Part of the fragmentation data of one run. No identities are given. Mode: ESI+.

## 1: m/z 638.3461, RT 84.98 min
#m/z,RelativeIntensity
337.0275,4
393.0898,9
394.0932,6
525.1866,9
526.1890,26
581.2491,13
582.2521,100

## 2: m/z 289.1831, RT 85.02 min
#m/z,RelativeIntensity
98.9855,14
106.0878,20
116.9103,31
121.0299,18
125.0017,9
132.9051,8
144.9416,13
152.8845,5
162.9752,9
172.9735,69
173.9742,7
174.9163,100
175.9321,8
190.9830,7
192.9292,9
193.9388,6
228.2048,6

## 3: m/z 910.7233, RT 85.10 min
#m/z,RelativeIntensity
311.2463,33
320.3168,22
456.5404,17
550.7448,45
582.3055,20
608.6960,46
609.5490,26
624.5901,22
628.5416,15
629.4880,24
630.7346,30
636.4216,19
637.7584,78
651.5647,46
654.5416,47
664.7604,36
752.1980,100
825.9503,27
833.6703,17
850.0887,29
864.3940,46
875.0121,30
877.7080,46
883.1791,61
892.8250,64
893.6478,50

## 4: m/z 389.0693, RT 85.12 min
#m/z,RelativeIntensity
137.1756,10
195.0723,5
217.2780,5
253.0310,5
256.2150,5
269.2310,10
269.8389,4
270.9894,4
277.1040,9
278.0941,5
297.3558,4
304.2512,8
329.0806,14
331.2948,13
343.3087,8
345.2394,5
347.1005,10
352.2682,4
353.1714,15
354.3532,6
357.1859,8
361.3076,7
370.3019,16
371.1621,100
372.2843,86

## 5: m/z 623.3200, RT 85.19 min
#m/z,RelativeIntensity
117.0110,31
124.0030,3
215.0842,3
215.1442,4
216.1488,5
223.0535,5
244.0843,2
271.2085,4
272.2123,7
273.2142,3
279.1166,5
280.1208,7
297.1201,2
314.9278,3
335.1818,4
336.1835,4
337.1854,7
353.1895,5
361.1003,12
371.2032,3
378.0970,3
387.1486,3
417.1640,19
429.0701,13
433.1594,12
434.1612,22
435.1650,8
454.1300,4
455.1302,3
510.1902,7
511.1965,17
542.4346,3
547.1105,2
567.2393,2
585.7408,2
623.3236,100

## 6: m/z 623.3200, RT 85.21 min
#m/z,RelativeIntensity
243.2369,5
271.2487,5
272.2038,4
335.1824,7
336.1950,9
337.1871,10
361.1455,22
387.2349,4
417.1779,100
429.1619,13
433.2310,7
434.2505,5
435.2050,8
509.3380,6
510.2842,16
511.3063,43
566.2039,32
567.3259,81
587.4396,4
604.3805,6
605.4785,12

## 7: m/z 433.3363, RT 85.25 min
#m/z,RelativeIntensity
85.0808,34
99.0981,17
127.0880,53
141.0663,57
148.9622,24
167.0776,5
275.0680,94
289.1012,100
293.1891,27
307.1896,30
319.0489,5
321.0180,26
323.0251,19
345.1328,4
377.0775,10
415.3345,15
416.3358,15

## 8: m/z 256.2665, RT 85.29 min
#m/z,RelativeIntensity
102.1364,36
114.1105,6
116.0404,9
123.0802,10
130.1046,15
137.1780,5
139.1762,7
142.1491,12
145.1537,8
154.0107,4
155.1606,7
179.1176,15
180.1799,35
181.0039,8
182.0842,16
182.9430,6
183.8584,7
192.0819,6
193.7791,7
195.1995,10
197.9651,7
200.1940,15
202.1794,7
209.1890,8
210.2216,17
212.0272,18
213.0011,12
214.0720,28
215.2754,23
220.1412,18
226.2605,12
227.1446,23
228.2741,12
238.1817,81
239.1326,100

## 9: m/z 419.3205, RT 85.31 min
#m/z,RelativeIntensity
71.0548,10
113.0729,13
127.0756,56
141.1642,13
149.1111,14
167.1190,10
261.1288,17
275.1152,100
279.0797,6
289.1409,16
293.1394,28
307.2526,11
345.2601,6
359.2592,16
373.3500,5
383.2827,4
401.4046,43
402.4106,11

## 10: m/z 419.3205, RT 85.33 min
#m/z,RelativeIntensity
127.0749,71
133.1155,5
141.1497,18
149.0070,27
167.0427,18
251.2377,4
261.1922,13
275.1729,100
289.2161,19
293.2195,45
307.2170,4
359.1400,5
373.2029,5
377.2134,4
383.2498,9
401.4699,30
402.3070,6

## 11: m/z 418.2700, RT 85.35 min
#m/z,RelativeIntensity
128.9181,4
165.1288,19
166.1794,18
182.1824,14
191.0468,5
228.2452,6
237.0888,11
245.1156,6
268.1594,5
288.3585,8
293.2733,6
307.3107,5
316.2098,4
329.1944,10
335.4019,4
346.1929,7
358.4186,12
361.2397,20
362.2077,42
374.1154,5
380.9063,8
382.0102,6
388.2764,7
400.3708,100
401.3164,34
409.7376,6

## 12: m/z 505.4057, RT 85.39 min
#m/z,RelativeIntensity
121.1076,4
123.1033,10
227.2034,5
253.2797,10
255.2261,5
283.2161,10
291.2678,6
323.1956,5
351.4166,5
397.3284,5
399.3382,5
445.2512,5
449.3538,4
461.7137,6
463.5370,5
469.4132,5
478.4564,5
486.7853,4
487.4373,61
488.4411,100
489.1851,5
497.1238,13

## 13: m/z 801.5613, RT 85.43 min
#m/z,RelativeIntensity
203.1598,9
219.1351,100
504.2824,5
560.3514,7
727.8240,4
728.6161,7
783.5907,17
784.5483,28

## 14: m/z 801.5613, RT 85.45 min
#m/z,RelativeIntensity
203.1294,5
219.1303,100
728.5339,8
783.8643,10
784.6184,20

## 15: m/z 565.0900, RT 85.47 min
#m/z,RelativeIntensity
271.2222,8
279.1641,4
281.3221,28
282.2684,4
299.3338,19
309.2963,31
310.3761,7
327.2820,16
335.1897,12
371.0782,68
453.2895,5
505.5139,6
509.2103,100
546.7078,7
547.6980,36
548.5498,7

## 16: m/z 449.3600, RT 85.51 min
#m/z,RelativeIntensity
99.0662,25
141.0890,70
142.1496,69
143.1431,13
149.0576,8
149.9716,6
289.1051,40
290.1491,98
291.1404,100
307.2567,7
308.1718,25
309.1569,39
389.0888,10
405.3419,4
431.4160,30
432.4912,10

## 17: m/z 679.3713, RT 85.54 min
#m/z,RelativeIntensity
191.2383,5
279.1905,5
292.8595,5
325.2553,4
346.3009,5
367.8361,5
377.3359,6
387.2122,10
395.3862,6
437.8653,6
442.2070,4
469.8450,8
475.5674,5
528.0779,4
536.3953,8
544.5461,8
559.6123,7
567.6981,8
574.3778,8
575.4805,17
591.6569,5
593.3663,5
601.2817,16
607.4478,9
618.5204,4
619.5730,17
621.5096,17
623.5264,7
635.3681,5
643.7712,17
651.8809,7
652.5396,4
661.6492,88
662.6128,100

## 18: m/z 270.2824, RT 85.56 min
#m/z,RelativeIntensity
126.1043,5
158.1680,48
210.2593,18
210.9685,8
212.2137,5
224.1129,9
225.1823,5
228.1968,7
229.1877,6
234.1779,16
252.1449,100
253.1190,33

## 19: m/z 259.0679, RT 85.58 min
#m/z,RelativeIntensity
104.8968,3
114.9149,15
121.0308,3
127.8273,3
146.0342,3
156.9621,10
161.1355,3
168.8061,3
170.1722,2
175.1138,8
217.0013,3
217.0209,17
240.2697,4
259.0681,100

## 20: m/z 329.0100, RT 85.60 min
#m/z,RelativeIntensity
98.9854,70
116.9691,10
174.9940,18
176.9910,8
195.0383,100
268.2664,31
268.9524,16
310.9997,12
329.0111,5

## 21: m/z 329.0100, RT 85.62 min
#m/z,RelativeIntensity
175.0837,4
177.0723,5
195.1024,11
250.9804,60
253.0584,100
268.3068,56
311.0463,60
312.0185,9

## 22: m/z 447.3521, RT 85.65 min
#m/z,RelativeIntensity
99.1127,24
141.0966,78
149.0138,7
289.1386,100
307.2387,40

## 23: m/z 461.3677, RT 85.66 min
#m/z,RelativeIntensity
85.1202,31
141.0864,51
149.0361,18
155.0890,43
289.0921,100
302.2754,8
303.1676,70
307.1602,34
321.2657,26
443.3633,7

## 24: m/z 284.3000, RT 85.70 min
#m/z,RelativeIntensity
102.1353,4
185.2191,4
199.2105,6
200.1562,5
248.2473,25
249.1991,49
256.1553,5
266.2141,48
267.2155,100

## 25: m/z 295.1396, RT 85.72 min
#m/z,RelativeIntensity
161.0542,9
179.2183,13
183.0026,12
185.2035,6
189.1446,4
207.1734,12
208.1891,5
220.0830,6
222.1532,5
225.1437,11
233.1822,5
235.0997,33
237.1046,33
239.2545,6
241.2568,5
249.2203,5
251.2982,7
253.2681,8
263.1486,4
265.1270,6
267.2259,8
277.2151,100
278.3033,25

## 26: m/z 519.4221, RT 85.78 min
#m/z,RelativeIntensity
179.1836,5
241.1818,12
263.3197,5
265.2270,5
267.2373,6
281.3105,7
283.1933,9
291.1437,4
293.2593,4
297.2034,5
311.2836,25
335.3742,5
337.3230,6
348.3686,6
361.3362,5
375.3002,4
393.4235,6
399.3955,6
445.2394,11
456.1056,10
457.4437,7
461.4580,16
463.2916,9
481.9319,5
483.5144,10
487.1784,6
501.4635,100
502.3839,36
503.3950,30

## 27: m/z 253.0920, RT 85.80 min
#m/z,RelativeIntensity
151.0392,13
169.0697,7
175.0254,6
177.0069,11
192.9306,100
195.0502,47
197.0955,6
207.1321,4
209.0746,5
210.1205,5
210.9730,59
217.1761,11
225.2796,4
235.1130,90
236.0013,11

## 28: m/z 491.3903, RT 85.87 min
#m/z,RelativeIntensity
97.1341,5
151.1503,5
164.0229,4
183.1544,4
209.1655,5
230.0316,5
235.2610,6
249.0413,6
281.2323,4
295.2109,5
343.0653,6
347.3597,6
379.2687,18
383.0748,5
387.2089,9
407.0530,5
417.3647,7
429.0516,5
431.3163,11
432.8784,6
441.5192,17
447.2229,6
450.2999,6
454.1580,5
455.1303,10
457.7426,4
473.4062,100
474.3944,18
482.6844,10
483.3011,4

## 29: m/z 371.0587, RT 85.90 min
#m/z,RelativeIntensity
194.9977,19
259.1634,6
294.9748,9
311.0844,9
329.0291,100
353.1170,18
355.1062,27

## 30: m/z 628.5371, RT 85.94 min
#m/z,RelativeIntensity
193.0833,8
258.2920,6
303.2477,6
309.3258,8
341.3255,9
344.2353,23
345.4181,6
353.0435,6
355.3028,31
364.2565,6
367.3889,5
383.4721,5
404.2049,7
411.4433,7
414.1517,7
415.1922,5
438.3143,5
463.9467,5
467.5596,8
481.5399,7
498.4919,7
499.6006,5
513.5490,5
518.5634,6
524.3264,7
543.1259,11
553.2889,5
554.6047,9
568.4816,11
571.0925,9
583.4402,9
587.0241,20
593.3889,18
610.4920,61
611.5573,100
612.4905,20

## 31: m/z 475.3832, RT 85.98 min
#m/z,RelativeIntensity
85.0844,12
141.1787,41
149.0011,21
155.1986,21
177.0586,10
193.1494,7
195.2120,10
225.1879,6
238.2292,7
239.1165,22
243.1807,7
256.1780,6
274.0048,6
289.2096,62
293.2148,8
295.2798,6
303.1322,30
307.2480,63
317.3048,45
321.2342,9
335.2456,20
340.8466,9
393.3663,11
401.3178,12
415.2575,7
419.3767,31
421.3801,10
425.5011,11
430.3354,7
433.2375,16
434.3188,8
439.3079,13
447.4156,24
457.2995,100
458.4246,52
467.2065,7

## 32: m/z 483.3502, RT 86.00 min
#m/z,RelativeIntensity
99.1178,8
133.0048,9
141.9730,7
171.0902,16
227.1429,31
257.2422,21
268.0517,8
295.8763,7
325.1550,8
329.2260,52
331.2913,16
335.3885,10
343.2253,38
353.1696,7
357.2639,9
359.2712,9
365.4449,11
371.0373,11
395.2535,8
405.3300,14
407.3466,8
423.4331,62
424.3539,12
425.1959,8
427.4096,15
437.4483,13
439.2733,10
439.9417,7
441.2798,11
442.1020,8
442.9316,7
447.3900,32
451.4585,9
465.3486,100
466.4005,71
475.2932,15

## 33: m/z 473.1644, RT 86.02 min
#m/z,RelativeIntensity
116.9693,12
195.0382,100
210.8463,4
227.2177,6
231.9597,4
237.0855,37
407.9160,4
466.2014,4

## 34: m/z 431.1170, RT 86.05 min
#m/z,RelativeIntensity
98.9853,100
195.0378,4
208.9555,24
210.9521,10
311.2981,4
316.9304,7
361.0297,5
413.0814,27

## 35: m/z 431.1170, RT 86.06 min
#m/z,RelativeIntensity
208.9584,10
210.9402,6
237.0958,70
273.2024,7
311.2964,7
318.9156,50
320.8999,100
322.1158,7
343.0289,16
371.3306,5
375.2103,21
413.0338,62
414.1958,24

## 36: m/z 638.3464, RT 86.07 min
#m/z,RelativeIntensity
393.0909,9
394.0947,7
525.1846,9
526.1891,26
581.2488,15
582.2523,100

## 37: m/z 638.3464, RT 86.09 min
#m/z,RelativeIntensity
581.3183,17
582.2585,100
583.2531,5
620.6893,6
621.4025,18

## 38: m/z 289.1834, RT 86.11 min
#m/z,RelativeIntensity
98.9849,10
103.0731,4
106.0876,15
116.9102,28
121.0292,11
125.0014,13
132.9051,10
144.9417,14
162.9747,9
172.9733,64
174.9162,100
175.9329,6
177.0688,7
190.9843,9
224.9649,8

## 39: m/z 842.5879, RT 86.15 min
#m/z,RelativeIntensity
231.0894,22
271.2238,12
304.3694,11
306.2576,10
393.1501,18
403.1891,11
415.2544,17
426.5062,18
483.0539,12
553.2668,18
559.4938,12
565.4987,15
566.6194,12
568.6388,37
570.3691,17
571.5935,14
573.8059,49
581.3699,18
587.7046,19
588.7321,30
606.6173,12
625.3514,12
657.8547,12
669.3030,46
726.4491,24
728.6233,11
748.3979,18
754.7029,18
765.7858,14
768.4335,17
781.8292,27
782.7855,37
783.9956,18
801.4489,24
823.7142,49
824.7395,100

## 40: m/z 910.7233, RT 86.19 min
#m/z,RelativeIntensity
304.3148,8
305.7830,25
311.3639,25
473.2832,27
523.4863,19
524.7007,41
542.4680,15
548.5728,30
574.4902,33
608.4665,34
644.5372,40
666.5933,34
667.7343,24
678.4495,18
706.0510,13
708.8115,19
724.0082,13
737.6449,24
796.7554,25
825.6909,47
833.4458,56
840.8031,13
849.7144,67
850.6627,30
883.0167,36
892.7136,100
893.8887,42
901.3719,16

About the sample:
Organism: Mus musculus
Instrument: LTQ Orbitrap Velos
Preparation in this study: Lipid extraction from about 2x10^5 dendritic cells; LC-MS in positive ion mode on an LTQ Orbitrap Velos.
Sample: treatment: mock inoculum; method: lipidomics, positive mode, LTQ Orbitrap Velos; material: dendritic cells; time: 24 h
Project: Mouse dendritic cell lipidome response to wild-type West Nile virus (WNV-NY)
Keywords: omics, proteomics, West Nile virus
MassIVE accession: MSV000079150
